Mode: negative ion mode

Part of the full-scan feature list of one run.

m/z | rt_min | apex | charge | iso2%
172.864 | 13.13 | 8.3e0 | - | -
805.544 | 13.13 | 6.1e0 | - | -
816.493 | 13.15 | 1.0e1 | - | -
112.986 | 13.16 | 1.8e1 | - | -
127.931 | 13.16 | 7.0e0 | - | -
103.923 | 13.18 | 9.1e0 | - | -
184.870 | 13.18 | 5.1e0 | - | -
190.928 | 13.18 | 5.1e0 | - | -
757.454 | 13.18 | 4.1e0 | - | -
171.873 | 13.19 | 5.1e0 | - | -
705.431 | 13.21 | 8.8e0 | - | -
109.939 | 13.21 | 4.1e0 | - | -
475.787 | 13.22 | 5.1e0 | - | -
146.934 | 13.23 | 1.1e1 | - | -
263.165 | 13.23 | 1.1e1 | - | -
173.929 | 13.23 | 8.1e0 | - | -
273.774 | 13.23 | 4.1e0 | - | -
126.935 | 13.23 | 1.1e1 | - | -
925.226 | 13.23 | 6.1e0 | - | -
114.938 | 13.24 | 2.1e1 | - | -
311.176 | 13.25 | 1.9e1 | - | -
279.160 | 13.25 | 6.1e0 | - | -
518.982 | 13.26 | 1.0e1 | - | -
685.479 | 13.27 | 1.4e1 | - | -
683.461 | 13.27 | 1.2e1 | - | -
206.973 | 13.28 | 1.9e1 | - | -
200.861 | 13.28 | 1.8e1 | - | -
833.523 | 13.28 | 1.2e1 | - | -
713.176 | 13.28 | 1.2e1 | - | -
190.927 | 13.28 | 7.1e0 | - | -
486.286 | 13.29 | 3.1e1 | - | -
137.010 | 13.29 | 3.1e1 | - | -
146.944 | 13.29 | 1.1e1 | - | -
162.985 | 13.30 | 1.4e1 | - | -
134.893 | 13.30 | 1.3e1 | - | -
136.899 | 13.31 | 1.4e1 | - | -
113.927 | 13.31 | 1.2e1 | - | -
178.979 | 13.31 | 1.0e1 | - | -
200.857 | 13.32 | 2.1e1 | - | -
641.442 | 13.32 | 9.1e0 | - | -
710.478 | 13.34 | 1.6e1 | - | -
162.985 | 13.34 | 1.4e1 | - | -
145.927 | 13.34 | 1.3e1 | - | -
125.930 | 13.37 | 3.3e1 | - | -
815.478 | 13.37 | 1.8e1 | - | -
685.493 | 13.37 | 1.6e1 | - | -
707.455 | 13.39 | 1.6e1 | - | -
708.475 | 13.40 | 1.0e1 | - | -
104.931 | 13.40 | 5.7e0 | - | -
174.867 | 13.40 | 2.3e1 | - | -
697.459 | 13.40 | 7.1e0 | - | -
118.996 | 13.40 | 5.1e0 | - | -
686.484 | 13.41 | 1.0e1 | - | -
134.895 | 13.42 | 2.1e1 | - | -
142.944 | 13.43 | 8.8e0 | - | -
183.862 | 13.43 | 7.1e0 | - | -
173.881 | 13.43 | 5.8e0 | - | -
681.446 | 13.44 | 2.1e1 | - | -
146.936 | 13.44 | 1.3e1 | - | -
818.486 | 13.44 | 7.1e0 | - | -
925.201 | 13.44 | 7.1e0 | - | -
114.939 | 13.45 | 2.3e1 | - | -
173.930 | 13.45 | 9.8e0 | - | -
682.422 | 13.46 | 6.1e0 | - | -
311.174 | 13.47 | 1.7e1 | - | -
187.851 | 13.47 | 6.0e0 | - | -
101.929 | 13.49 | 1.3e1 | - | -
542.723 | 13.49 | 8.1e0 | - | -
102.938 | 13.51 | 2.3e1 | - | -
114.937 | 13.52 | 2.0e1 | - | -
145.930 | 13.52 | 1.5e1 | - | -
189.855 | 13.52 | 8.1e0 | - | -
300.880 | 13.52 | 5.1e0 | - | -
707.461 | 13.54 | 1.9e1 | - | -
815.507 | 13.55 | 2.2e1 | - | -
112.988 | 13.55 | 1.5e1 | - | -
815.483 | 13.56 | 2.6e1 | - | -
184.860 | 13.58 | 6.5e0 | - | -
137.007 | 13.59 | 2.0e1 | - | -
183.014 | 13.59 | 8.1e0 | - | -
710.505 | 13.60 | 1.3e1 | - | -
709.472 | 13.61 | 3.4e1 | - | -
199.855 | 13.61 | 2.9e1 | - | -
101.934 | 13.61 | 1.5e1 | - | -
706.437 | 13.61 | 9.1e0 | - | -
144.925 | 13.62 | 4.3e1 | - | -
685.481 | 13.62 | 1.6e1 | - | -
401.805 | 13.62 | 9.1e0 | - | -
206.974 | 13.62 | 8.5e0 | - | -
136.893 | 13.63 | 1.0e1 | - | -
743.485 | 13.65 | 2.6e1 | - | -
134.897 | 13.65 | 2.4e1 | - | -
815.484 | 13.65 | 2.2e1 | - | -
815.466 | 13.67 | 1.8e1 | - | -
199.853 | 13.67 | 3.3e1 | - | -
142.941 | 13.67 | 1.2e1 | - | -
172.862 | 13.68 | 1.1e1 | - | -
162.986 | 13.69 | 7.3e0 | - | -
109.940 | 13.72 | 7.1e0 | - | -
137.011 | 13.73 | 2.7e1 | - | -
200.861 | 13.73 | 2.2e1 | - | -
743.465 | 13.73 | 2.4e1 | - | -
134.894 | 13.74 | 2.4e1 | - | -
270.863 | 13.74 | 8.1e0 | - | -
126.934 | 13.76 | 6.8e0 | - | -
113.926 | 13.77 | 1.7e1 | - | -
123.907 | 13.77 | 6.1e0 | - | -
128.935 | 13.78 | 1.0e1 | - | -
201.869 | 13.78 | 8.9e0 | - | -
710.489 | 13.79 | 2.2e1 | - | -
183.015 | 13.80 | 1.2e1 | - | -
199.852 | 13.81 | 3.2e1 | - | -
685.469 | 13.81 | 1.9e1 | - | -
833.514 | 13.81 | 1.5e1 | - | -
815.484 | 13.82 | 1.9e1 | - | -
176.864 | 13.82 | 1.1e1 | - | -
637.152 | 13.82 | 9.1e0 | - | -
134.896 | 13.83 | 2.0e1 | - | -
137.010 | 13.84 | 2.6e1 | - | -
321.221 | 13.84 | 1.2e1 | - | -
697.492 | 13.85 | 1.0e1 | - | -
136.893 | 13.86 | 1.4e1 | - | -
173.936 | 13.87 | 8.1e0 | - | -
112.987 | 13.88 | 2.1e1 | - | -
200.856 | 13.89 | 2.1e1 | - | -
113.934 | 13.89 | 1.4e1 | - | -
172.869 | 13.89 | 1.2e1 | - | -
146.923 | 13.90 | 1.1e1 | - | -
709.484 | 13.91 | 4.3e1 | - | -
744.503 | 13.93 | 1.2e1 | - | -
486.283 | 13.94 | 1.4e1 | - | -
169.874 | 13.94 | 1.0e1 | - | -
114.937 | 13.96 | 3.1e1 | - | -
125.931 | 13.96 | 2.9e1 | - | -
685.491 | 13.97 | 2.1e1 | - | -
142.941 | 13.99 | 1.2e1 | - | -
125.932 | 14.01 | 2.7e1 | - | -
104.931 | 14.01 | 5.1e0 | - | -
145.928 | 14.02 | 1.3e1 | - | -
816.499 | 14.04 | 1.4e1 | - | -
833.515 | 14.04 | 1.3e1 | - | -
201.858 | 14.05 | 9.8e0 | - | -
731.460 | 14.05 | 6.1e0 | - | -
743.475 | 14.06 | 3.2e1 | - | -
102.947 | 14.06 | 2.1e1 | - | -
447.255 | 14.06 | 1.6e1 | - | -
705.427 | 14.07 | 1.1e1 | - | -
710.473 | 14.08 | 2.2e1 | - | -
682.433 | 14.08 | 1.5e1 | - | -
815.492 | 14.09 | 2.3e1 | - | -
113.926 | 14.09 | 1.8e1 | - | -
102.932 | 14.09 | 1.1e1 | - | -
223.033 | 14.11 | 2.0e1 | - | -
137.008 | 14.11 | 2.2e1 | - | -
216.852 | 14.11 | 1.7e1 | - | -
518.967 | 14.11 | 8.1e0 | - | -
117.929 | 14.12 | 6.0e1 | - | -
683.471 | 14.12 | 2.1e1 | - | -
486.276 | 14.12 | 1.2e1 | - | -
685.477 | 14.13 | 2.3e1 | - | -
274.792 | 14.13 | 1.6e1 | - | -
817.514 | 14.13 | 1.1e1 | - | -
173.938 | 14.13 | 6.1e0 | - | -
325.186 | 14.14 | 1.6e1 | - | -
127.927 | 14.14 | 1.0e1 | - | -
144.927 | 14.15 | 5.0e1 | - | -
447.247 | 14.15 | 1.1e1 | - | -
197.862 | 14.16 | 8.1e0 | - | -
709.475 | 14.17 | 4.9e1 | - | -
137.012 | 14.17 | 1.9e1 | - | -
743.473 | 14.19 | 2.6e1 | - | -
142.944 | 14.19 | 1.0e1 | - | -
368.971 | 14.19 | 6.1e0 | - | -
485.283 | 14.20 | 3.4e1 | - | -
710.495 | 14.20 | 2.0e1 | - | -
744.488 | 14.20 | 1.8e1 | 1 | -
172.871 | 14.21 | 9.1e0 | - | -
102.933 | 14.22 | 1.4e1 | - | -
128.932 | 14.22 | 8.1e0 | - | -
457.799 | 14.22 | 7.1e0 | - | -
112.985 | 14.22 | 2.3e1 | - | -
707.464 | 14.23 | 3.3e1 | - | -
486.293 | 14.23 | 1.4e1 | - | -
685.477 | 14.24 | 3.4e1 | - | -
118.933 | 14.24 | 1.4e1 | - | -
109.940 | 14.24 | 7.1e0 | - | -
102.940 | 14.25 | 2.5e1 | - | -
683.482 | 14.25 | 2.1e1 | - | -
172.866 | 14.25 | 1.1e1 | - | -
134.896 | 14.26 | 2.0e1 | - | -
199.854 | 14.27 | 4.2e1 | - | -
325.188 | 14.27 | 1.7e1 | - | -
675.402 | 14.28 | 5.1e0 | - | -
174.863 | 14.29 | 2.2e1 | - | -
486.285 | 14.29 | 1.5e1 | - | -
283.788 | 14.29 | 7.4e0 | - | -
114.933 | 14.31 | 2.5e1 | - | -
118.928 | 14.32 | 1.9e1 | - | -
325.195 | 14.32 | 1.6e1 | - | -
127.925 | 14.32 | 8.1e0 | - | -
